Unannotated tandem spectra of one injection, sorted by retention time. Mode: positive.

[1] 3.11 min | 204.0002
71.969	58
84.958	29
85.892	71
95.084	60
104.928	44
109.123	46
123.044	100
131.881	36
132.946	43
142.012	71
149.845	46
153.884	39
155.970	33
157.996	58
161.185	28
168.053	74
171.984	79
186.029	100

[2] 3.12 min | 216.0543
80.926	11
84.874	100
86.081	14
102.914	24
121.053	22
125.901	11
135.010	10
140.014	27
141.956	51
143.960	19
157.901	26
159.948	50
163.039	11
169.914	35
170.908	26
188.104	30
189.035	61
206.015	45

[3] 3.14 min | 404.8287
248.741	25
254.764	16
256.018	16
266.845	21
270.711	17
273.209	15
273.850	19
276.037	30
276.850	31
286.772	20
298.791	74
307.125	21
308.157	16
325.080	15
342.965	43
359.081	15
361.030	31
387.085	100

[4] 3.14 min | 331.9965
148.898	45
186.814	83
201.037	32
204.244	34
204.927	100
223.037	32
225.075	22
243.943	23
261.998	35
263.148	22
268.077	31
274.280	25
281.939	40
285.880	51
299.851	92
304.137	44
313.708	37
317.874	78

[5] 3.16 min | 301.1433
85.951	14
141.946	24
160.091	15
166.836	28
170.064	25
170.955	15
176.827	27
178.967	22
187.924	55
188.907	36
199.109	13
206.028	100
220.786	13
223.935	14
226.028	14
227.168	13
239.028	13
282.892	13

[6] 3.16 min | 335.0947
131.949	3
149.997	3
157.934	3
159.981	10
175.895	14
177.961	43
196.000	5
202.778	3
203.909	33
206.040	5
221.954	100
223.152	3
224.030	4
225.133	3
239.796	11
299.103	7
303.167	8
316.914	7

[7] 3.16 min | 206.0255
59.904	4
74.900	4
84.890	4
116.025	4
123.949	5
125.997	20
139.938	55
141.924	99
143.877	19
156.045	6
158.001	59
159.865	100
160.978	8
169.973	41
175.867	5
178.005	5
188.001	41
191.922	5

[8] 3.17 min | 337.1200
141.991	4
158.003	3
160.043	4
169.983	11
170.972	8
188.022	27
188.987	16
206.061	100
207.177	6
224.004	22
239.215	5
273.043	6
283.072	9
284.062	17
301.100	98
302.035	8
305.005	4
318.939	77

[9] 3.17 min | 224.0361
86.028	3
125.998	4
140.006	14
142.000	35
144.018	3
157.979	19
159.996	31
160.949	3
170.029	28
187.871	32
188.953	3
191.891	5
206.008	100
206.968	5
208.023	3
208.999	2
209.959	4

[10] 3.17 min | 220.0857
86.036	11
107.006	6
126.014	20
139.965	40
141.910	69
143.978	10
146.006	7
156.026	6
157.013	6
157.949	45
160.000	70
169.975	38
174.015	18
175.995	6
188.005	49
192.025	12
201.981	6
205.934	100

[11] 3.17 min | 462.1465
72.997	7
90.928	17
149.006	21
166.945	9
224.976	8
300.054	5
313.078	6
320.072	6
324.907	10
329.898	8
331.080	11
340.982	47
355.850	15
358.870	100
359.670	9
373.794	17
396.975	6
399.958	7

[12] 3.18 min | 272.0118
97.062	6
148.825	6
159.067	9
160.091	7
169.962	8
176.977	6
187.958	17
194.808	6
205.904	100
206.770	9
207.974	23
212.876	5
219.113	5
221.952	11
224.026	11
225.138	11
225.899	36
243.904	5

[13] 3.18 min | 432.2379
188.015	5
189.014	3
206.063	19
223.975	2
283.133	4
284.138	7
301.110	100
302.044	4
319.009	80
320.247	4
321.751	3
322.765	2

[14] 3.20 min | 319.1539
86.010	4
140.024	4
141.959	7
157.984	4
159.939	9
169.969	14
170.986	10
188.036	25
188.943	23
206.019	100
207.005	6
223.988	13
239.053	4
273.111	6
283.093	8
284.068	12
301.129	58
302.074	6

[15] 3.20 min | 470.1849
225.815	5
273.168	9
301.103	100
303.152	10
319.038	99
320.174	55
321.106	16
337.851	8
339.159	10
341.025	7
357.053	21
357.933	5
363.761	8
374.895	9
375.917	5
393.875	8
404.338	11
413.430	8

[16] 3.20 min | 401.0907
204.844	28
255.958	66
261.925	25
263.273	41
272.227	41
276.702	27
294.864	37
298.935	51
301.160	28
305.038	31
307.046	23
312.260	27
320.084	100
325.006	31
337.129	26
338.755	39
357.009	88
375.015	37

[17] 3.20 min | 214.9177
73.991	29
80.932	17
84.920	49
94.943	18
102.915	23
133.050	36
135.847	20
136.847	23
150.872	100
151.956	20
156.013	20
156.936	18
158.891	44
170.861	27
183.026	21
187.040	21
196.895	79
197.884	43

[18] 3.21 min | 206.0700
59.964	3
84.923	3
87.970	4
101.925	5
116.003	3
125.922	16
130.988	7
139.992	40
141.965	76
143.906	13
146.016	6
157.928	47
159.809	100
170.028	38
170.983	3
176.008	3
177.853	4
187.974	31

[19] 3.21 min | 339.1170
169.970	10
170.921	6
188.008	19
188.928	16
205.932	100
207.079	6
207.967	9
223.986	13
225.994	12
272.991	7
283.143	8
284.109	15
301.119	75
302.012	6
303.039	12
318.977	57
320.058	4
321.053	7

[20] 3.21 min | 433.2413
132.055	7
188.137	5
188.959	7
205.894	22
207.027	12
255.965	6
284.074	7
285.078	7
301.120	51
302.122	100
303.064	5
319.056	52
320.010	85
321.027	4
340.962	7
357.046	20
358.650	8
374.902	10

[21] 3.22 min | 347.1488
85.916	4
157.912	4
170.048	9
171.005	11
187.963	25
188.927	23
205.948	100
207.238	6
215.997	61
224.006	11
233.843	26
273.174	5
283.043	7
284.043	9
301.084	64
302.159	6
319.010	50
319.988	6

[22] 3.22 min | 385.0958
86.038	24
131.974	14
204.863	18
214.887	25
232.846	31
254.311	18
256.121	18
271.956	67
272.722	23
277.210	17
279.046	18
282.333	18
289.793	52
290.881	16
296.916	19
304.878	22
308.939	19
320.004	100

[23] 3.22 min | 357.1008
188.149	12
204.787	19
205.982	39
226.111	13
228.080	20
232.913	17
251.013	12
280.142	14
280.956	16
293.008	17
294.806	15
298.947	18
301.007	100
302.713	16
319.072	92
320.265	25
321.211	19
338.990	13

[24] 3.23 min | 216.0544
84.871	100
86.023	9
102.924	31
121.063	11
126.034	16
139.944	45
141.916	81
142.977	6
143.990	10
157.913	37
159.952	60
161.065	8
169.984	42
170.970	36
187.927	41
188.913	65
205.999	54
206.958	7

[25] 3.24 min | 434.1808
172.050	5
189.910	37
206.028	8
207.896	19
230.133	9
231.148	17
242.079	5
243.043	4
247.973	2
257.011	29
258.998	5
274.910	7
277.082	2
285.047	4
285.969	13
303.125	100
320.061	3
320.994	10

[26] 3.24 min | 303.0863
85.995	14
128.882	25
143.986	19
145.968	27
146.922	31
161.913	13
163.981	25
171.963	20
188.005	20
189.040	12
189.879	99
205.983	100
207.869	52
223.995	14
230.081	12
231.073	29
257.031	24
285.020	23

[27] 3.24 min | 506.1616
310.957	4
320.056	6
328.856	7
342.937	26
347.058	4
356.307	4
357.041	7
358.308	4
360.125	4
360.972	15
362.658	4
371.817	3
374.931	38
392.991	14
405.117	3
470.232	100
474.200	3
487.451	3

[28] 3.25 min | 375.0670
131.966	28
205.962	43
228.038	33
244.081	34
255.901	87
261.908	39
271.989	94
273.219	27
273.925	34
292.367	31
300.020	25
319.063	29
320.244	29
339.093	46
343.007	28
356.189	28
357.025	100
360.853	62

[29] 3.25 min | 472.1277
316.863	2
320.077	4
341.018	100
342.194	2
350.064	2
358.828	81
363.314	2
365.029	2
365.982	3
369.241	2
373.698	2
374.845	2
375.873	3
376.847	10
377.821	3
391.883	5
405.806	4
454.260	2

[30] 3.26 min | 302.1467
86.024	100
132.121	59
158.911	12
171.109	14
179.088	19
180.079	17
188.072	24
188.884	43
206.062	27
207.012	27
207.905	12
213.890	11
221.023	13
222.079	12
229.799	15
273.909	14
283.919	18
298.983	17

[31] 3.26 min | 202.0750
78.872	23
83.038	26
97.042	36
99.995	32
104.958	39
106.921	94
108.992	26
121.112	48
124.967	39
125.898	23
130.038	100
130.914	40
138.965	47
149.027	67
155.912	25
160.107	44
174.097	46
184.000	22

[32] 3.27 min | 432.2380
188.073	4
188.991	3
205.162	2
206.014	17
223.955	2
283.141	3
284.104	6
301.163	100
319.009	81

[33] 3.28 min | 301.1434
86.030	41
132.047	15
142.062	13
157.799	9
159.971	13
170.104	30
171.027	12
178.982	60
183.993	8
187.992	100
188.930	22
204.931	7
206.000	65
206.979	8
222.058	7
228.062	9
255.933	19
283.031	7

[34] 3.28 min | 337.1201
170.086	9
171.066	6
188.036	20
189.023	13
205.067	12
206.003	83
206.944	7
207.998	10
222.026	9
223.217	5
223.988	17
273.015	9
283.070	8
284.108	12
301.105	100
302.086	7
305.160	6
318.960	78

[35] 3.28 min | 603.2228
341.008	100
358.848	97
361.382	5
364.395	2
370.099	5
370.943	2
376.828	19
387.446	4
390.981	2
405.875	11
461.927	2
471.015	3
472.225	9
490.794	2

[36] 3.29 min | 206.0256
102.066	10
116.040	8
126.021	23
127.933	7
129.950	13
130.897	14
139.943	41
142.031	100
143.904	12
146.025	11
157.985	45
158.898	9
159.957	92
160.836	9
169.974	60
173.835	9
177.887	8
187.893	55

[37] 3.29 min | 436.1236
171.941	6
189.881	52
192.007	6
208.000	24
214.920	20
259.022	18
287.979	19
303.046	9
304.069	8
304.975	100
305.762	7
323.038	21
341.978	6
348.981	10
359.964	11
373.958	7
385.998	11
403.762	7

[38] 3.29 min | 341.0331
204.791	51
207.049	48
209.828	100
215.210	41
217.028	35
221.117	34
223.901	31
227.862	44
236.060	41
237.115	47
251.078	35
256.194	35
266.095	54
290.038	33
299.972	34
305.006	89
308.740	62
323.005	66

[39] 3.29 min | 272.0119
83.080	32
97.006	41
125.030	31
135.017	29
148.815	38
170.005	28
176.891	67
178.111	59
188.114	68
204.900	66
205.951	100
206.906	58
207.950	68
209.222	44
210.032	80
219.082	38
225.953	59
254.135	37

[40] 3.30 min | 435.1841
189.934	21
231.088	15
232.090	11
257.068	13
257.992	18
271.949	11
284.964	10
287.120	10
289.971	12
302.983	39
304.014	79
320.146	14
321.991	13
340.974	36
358.981	67
376.852	13
385.025	100
402.940	44

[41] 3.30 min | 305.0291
145.833	13
163.947	11
171.880	25
174.046	14
188.174	14
189.814	100
190.897	11
191.875	20
206.032	28
207.213	15
207.940	60
209.919	14
214.941	21
216.061	13
225.097	17
226.050	12
269.054	11
287.026	36

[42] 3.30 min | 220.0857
85.992	18
102.899	13
106.894	15
120.994	21
124.865	11
140.092	31
141.958	70
143.944	17
146.042	12
157.205	15
157.895	49
159.175	19
159.978	77
169.982	30
173.829	33
187.967	37
192.035	28
205.904	100

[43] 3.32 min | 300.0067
128.981	16
146.907	19
158.914	13
176.984	11
186.901	84
187.957	90
204.846	100
206.139	39
207.107	19
210.766	19
222.902	19
229.071	12
233.030	12
234.156	11
236.098	11
255.981	16
267.989	14
281.885	14

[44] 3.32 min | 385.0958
204.875	24
214.899	17
218.864	13
222.955	15
232.131	21
232.783	28
236.802	27
246.949	16
263.329	40
272.102	92
272.974	26
281.021	12
289.252	14
289.948	55
291.073	20
292.887	16
307.176	12
320.085	100

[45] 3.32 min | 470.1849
300.113	55
301.105	51
304.082	21
317.925	33
319.043	44
320.158	62
321.164	25
322.012	27
338.967	33
348.063	25
349.009	21
349.811	20
357.001	100
363.918	18
375.068	36
394.031	23
404.725	28
413.808	35

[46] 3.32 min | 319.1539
141.971	7
157.970	4
159.948	6
170.018	13
170.994	11
186.964	3
188.011	26
188.960	21
204.886	7
205.936	100
224.044	12
239.110	4
273.111	4
274.123	3
283.110	7
284.066	12
301.119	55
302.051	5

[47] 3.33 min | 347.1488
84.943	6
169.965	9
171.000	15
188.046	22
188.977	22
205.982	100
207.075	7
214.808	5
216.037	65
216.911	5
224.047	11
233.903	25
273.129	5
283.096	5
284.093	12
301.076	70
302.059	7
318.998	51

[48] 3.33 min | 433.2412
189.021	5
205.961	26
206.999	11
256.066	9
274.073	6
284.139	9
285.169	8
301.117	54
302.103	100
302.906	6
319.045	48
320.051	84
321.204	6
341.108	8
357.083	34
358.994	5
374.921	18
415.063	9

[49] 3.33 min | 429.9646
186.806	11
204.860	26
232.897	8
273.040	6
283.893	6
299.990	100
301.991	8
311.143	9
313.895	10
317.825	88
318.772	6
319.902	15
322.098	7
324.847	6
331.833	7
341.832	9
358.167	8
393.728	6

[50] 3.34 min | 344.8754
162.090	37
186.894	47
187.984	27
204.885	67
214.100	42
214.991	48
228.195	29
232.801	100
234.938	27
236.951	27
246.739	24
250.129	27
264.722	30
269.111	31
287.031	27
300.030	36
312.970	25
320.052	66

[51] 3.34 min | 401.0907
227.943	23
243.996	31
255.975	67
261.777	20
269.982	25
272.023	36
273.755	44
279.248	34
288.837	22
290.200	20
291.946	21
297.132	23
311.926	29
320.007	100
339.093	29
341.017	27
357.051	81
374.974	40

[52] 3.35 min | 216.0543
85.960	22
102.005	7
102.858	31
104.114	7
120.966	10
125.905	19
128.948	7
139.894	56
141.951	100
143.999	10
157.863	42
159.887	80
170.089	50
170.988	35
184.999	9
187.981	58
188.938	69
206.089	68

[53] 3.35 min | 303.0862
86.064	19
128.880	16
143.934	16
145.977	25
146.936	32
164.009	23
171.998	32
187.925	17
188.997	18
189.991	100
205.961	99
207.264	19
208.018	42
221.099	19
230.037	26
231.033	24
257.147	30
285.055	51

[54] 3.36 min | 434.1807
189.795	32
205.945	11
207.862	18
229.986	7
231.084	20
242.953	6
256.981	25
271.857	7
274.842	9
285.955	11
288.895	6
299.951	7
302.182	11
303.044	100
304.111	6
320.024	7
320.954	18
358.077	10

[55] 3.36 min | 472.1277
297.064	5
299.903	6
306.054	6
314.211	4
317.999	8
327.994	4
333.746	5
340.951	72
342.057	5
351.892	5
358.877	100
360.733	5
362.410	6
365.909	8
368.095	5
377.669	7
391.926	10
405.805	6

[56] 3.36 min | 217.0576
82.944	54
85.977	63
102.868	100
104.047	43
110.950	51
141.962	68
142.887	50
155.008	69
158.898	57
160.173	81
161.101	64
171.023	81
171.889	38
173.059	38
186.026	44
188.992	87
190.014	68
206.058	39

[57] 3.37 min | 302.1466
85.975	34
132.107	12
170.991	15
186.911	17
187.938	20
188.815	100
189.867	16
204.897	15
206.036	20
206.961	51
213.033	15
213.928	12
220.991	15
222.222	15
227.950	16
229.893	15
255.786	14
283.928	16

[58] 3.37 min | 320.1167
170.911	9
187.991	11
188.916	44
190.006	8
205.100	7
206.024	34
207.014	42
216.204	5
223.905	7
230.021	5
244.100	7
255.971	7
271.698	5
273.861	22
283.972	26
287.997	7
301.915	100
303.081	5

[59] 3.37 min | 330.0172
90.891	100
148.863	89
184.051	63
186.894	52
188.039	60
202.948	39
204.948	38
206.077	48
216.808	69
220.781	39
223.054	63
225.123	67
228.007	38
228.909	57
267.954	42
286.862	42
297.953	39
316.126	41

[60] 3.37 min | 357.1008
186.876	44
218.821	63
227.196	56
228.020	65
232.915	94
235.081	47
244.005	73
246.926	71
248.793	53
256.106	54
263.232	100
269.946	55
272.835	45
276.941	59
292.743	52
294.995	43
300.124	52
301.176	69

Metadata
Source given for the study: grassland soil
Mass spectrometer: Orbitrap Fusion
Preparation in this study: Soil extracted with water; analysed by LC-MS on an Orbitrap Fusion.
Study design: Water extract of grassland soil from a prairie biological station was analysed by LC-MS as a tutorial dataset.
Method: Orbitrap Fusion
Setting: prairie grassland
Material: soil
Extract: water
Title: Konza Prairie soil LCMS analysis
Tags: soil, metals, grassland
Repository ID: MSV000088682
